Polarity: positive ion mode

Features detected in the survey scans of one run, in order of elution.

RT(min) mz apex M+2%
2.92 116.071 5.1e0 -
2.93 112.962 9.1e0 -
2.93 100.514 7.6e0 -
2.94 135.105 2.4e1 -
2.94 114.971 1.2e1 -
2.95 314.180 1.1e1 -
2.98 154.997 1.2e1 -
2.98 359.220 9.5e0 -
2.99 112.019 9.1e0 -
2.99 111.985 1.6e1 -
3.00 128.955 4.4e1 -
3.00 145.934 9.2e0 -
3.00 119.060 5.1e0 -
3.01 153.131 5.1e0 -
3.02 115.960 6.5e0 -
3.02 313.048 6.1e0 -
3.03 130.007 8.1e0 -
3.04 139.988 6.1e0 -
3.05 298.083 4.9e1 -
3.05 141.963 3.6e1 -
3.06 186.958 2.3e1 -
3.07 159.971 4.9e0 -
3.09 100.512 5.1e0 -
3.10 130.968 5.0e1 -
3.10 249.037 5.1e0 -
3.11 229.145 4.2e1 -
3.11 111.978 1.0e1 -
3.11 166.085 5.1e0 -
3.12 169.979 1.0e1 -
3.14 757.111 1.8e1 -
3.14 110.019 9.1e0 -
3.15 158.004 1.5e1 -
3.16 450.158 2.1e1 -
3.16 112.023 9.7e0 -
3.18 110.024 1.1e1 -
3.19 141.959 3.5e1 -
3.20 130.969 5.1e1 -
3.20 261.128 1.1e1 -
3.23 112.958 9.7e0 -
3.24 140.046 1.2e1 -
3.24 192.064 9.8e0 -
3.24 886.141 6.1e0 -
3.25 249.066 5.0e1 -
3.25 165.054 1.7e1 -
3.26 159.960 7.4e0 -
3.27 141.963 3.5e1 -
3.27 110.020 1.1e1 -
3.28 102.094 8.1e0 -
3.29 171.994 1.0e1 -
3.31 115.970 1.0e1 -
3.31 151.050 5.1e0 -
3.31 111.991 1.7e1 -
3.31 159.967 9.1e0 -
3.32 154.988 1.1e1 -
3.32 143.956 7.3e0 -
3.33 169.975 7.8e0 -
3.35 513.026 8.1e0 -
3.36 261.133 2.7e1 -
3.37 171.989 9.1e0 -
3.37 141.959 3.5e1 -
3.37 186.956 3.3e1 -
3.38 158.004 1.5e1 -
3.38 130.004 7.1e0 -
3.39 111.989 1.1e1 -
3.40 149.022 6.1e0 -
3.41 102.095 7.1e0 -
3.42 163.093 4.3e0 -
3.42 112.962 1.0e1 -
3.42 341.117 8.1e0 -
3.43 236.920 7.1e0 -
3.43 159.961 6.1e0 -
3.44 139.022 9.1e0 -
3.45 259.100 1.1e1 -
3.46 139.988 6.1e0 -
3.47 102.097 8.1e0 -
3.48 147.048 1.5e1 -
3.48 381.094 1.0e1 -
3.49 111.987 1.3e1 -
3.49 142.964 7.1e0 -
3.53 171.989 7.1e0 -
3.55 117.968 4.6e0 -
3.56 128.955 4.8e1 -
3.57 145.932 1.4e1 -
3.57 169.975 1.4e1 -
3.57 130.161 9.4e0 -
3.58 743.153 1.4e1 -
3.58 139.021 9.1e0 -
3.59 112.959 1.2e1 -
3.59 157.999 1.5e1 -
3.59 111.991 1.2e1 -
3.61 327.182 1.5e1 -
3.61 147.049 1.3e1 -
3.61 159.963 9.6e0 -
3.62 695.038 9.1e0 -
3.62 102.097 8.1e0 -
3.64 579.091 3.5e1 -
3.64 112.018 6.1e0 -
3.64 130.968 5.0e1 -
3.64 130.159 1.5e1 -
3.64 126.957 5.1e0 -
3.65 438.165 5.4e1 -
3.65 111.984 1.2e1 -
3.65 156.965 1.1e1 -
3.65 127.044 5.1e0 -
3.66 130.008 6.1e0 -
3.68 158.002 1.5e1 -
3.69 110.022 9.1e0 -
3.70 102.016 5.1e0 -
3.71 115.969 1.4e1 -
3.71 263.129 1.1e1 -
3.72 147.046 1.7e1 -
3.72 111.989 1.4e1 -
3.72 221.068 7.1e0 -
3.73 186.956 3.5e1 -
3.73 583.119 2.0e1 -
3.73 243.048 1.6e1 -
3.73 126.954 5.1e0 -
3.75 111.024 2.8e1 -
3.78 139.025 1.1e1 -
3.79 186.953 2.7e1 -
3.79 114.978 1.3e1 -
3.79 169.977 9.8e0 -
3.80 452.134 3.1e1 -
3.81 112.967 9.1e0 -
3.81 100.516 6.1e0 -
3.81 597.111 4.3e1 -
3.81 564.096 3.0e1 -
3.82 924.051 1.4e1 -
3.83 634.010 5.1e1 -
3.83 583.480 3.5e1 -
3.83 924.539 1.9e1 -
3.83 436.134 1.3e1 -
3.84 609.065 2.1e1 -
3.84 157.999 1.7e1 -
3.84 1163.169 1.3e1 -
3.85 406.140 3.9e1 -
3.85 141.960 2.9e1 -
3.86 727.144 4.1e1 -
3.86 676.036 7.1e0 -
3.86 652.015 7.1e0 -
3.87 608.561 1.8e1 -
3.87 112.018 9.4e0 -
3.88 635.025 3.3e1 -
3.89 600.057 3.2e1 -
3.89 1199.093 2.3e1 -
3.89 600.567 1.2e1 -
3.89 159.962 9.6e0 -
3.89 169.974 7.5e0 -
3.89 678.995 5.0e0 -
3.90 182.966 6.0e0 -
3.91 110.021 5.1e0 -
3.92 592.065 2.2e1 -
3.92 590.096 9.0e0 -
3.92 567.973 2.1e1 -
3.92 158.003 1.1e1 -
3.92 112.966 9.1e0 -
3.93 209.146 3.9e1 -
3.93 169.046 1.1e1 -
3.93 139.018 7.0e0 -
3.94 659.074 9.1e0 -
3.96 665.032 5.0e1 -
3.96 544.998 1.6e1 -
3.97 130.970 4.9e1 -
3.98 640.228 2.7e1 -
3.98 787.141 2.2e1 -
3.98 758.163 1.3e1 -
3.98 114.971 1.0e1 -
3.98 102.093 6.1e0 -
3.99 728.151 3.8e1 -
3.99 141.959 3.3e1 -
3.99 208.940 5.1e0 -
4.02 184.988 5.1e0 -
4.03 111.023 3.2e1 -
4.03 208.940 5.1e0 -
4.03 128.954 4.3e1 -
4.03 111.985 1.4e1 -
4.03 145.935 1.1e1 -
4.04 411.177 1.8e1 -
4.04 159.966 7.1e0 -
4.07 669.007 6.1e0 -
4.08 900.557 1.9e1 -
4.08 584.572 1.3e1 -
4.08 1697.321 8.1e0 -
4.08 1184.111 5.2e1 -
4.08 591.565 4.8e1 -
4.08 592.556 3.6e1 -
4.08 1748.167 3.4e1 -
4.08 603.045 2.1e1 -
4.08 564.169 1.9e1 -
4.08 666.026 1.1e1 -
4.08 115.967 7.1e0 -
4.09 788.150 9.5e0 -
4.10 139.020 6.1e0 -
4.10 171.988 5.1e0 -
4.11 433.989 5.3e1 -
4.11 925.112 3.9e1 -
4.11 958.044 3.2e1 -
4.12 361.031 2.3e1 -
4.12 1069.033 1.7e1 -
4.12 111.987 1.1e1 -
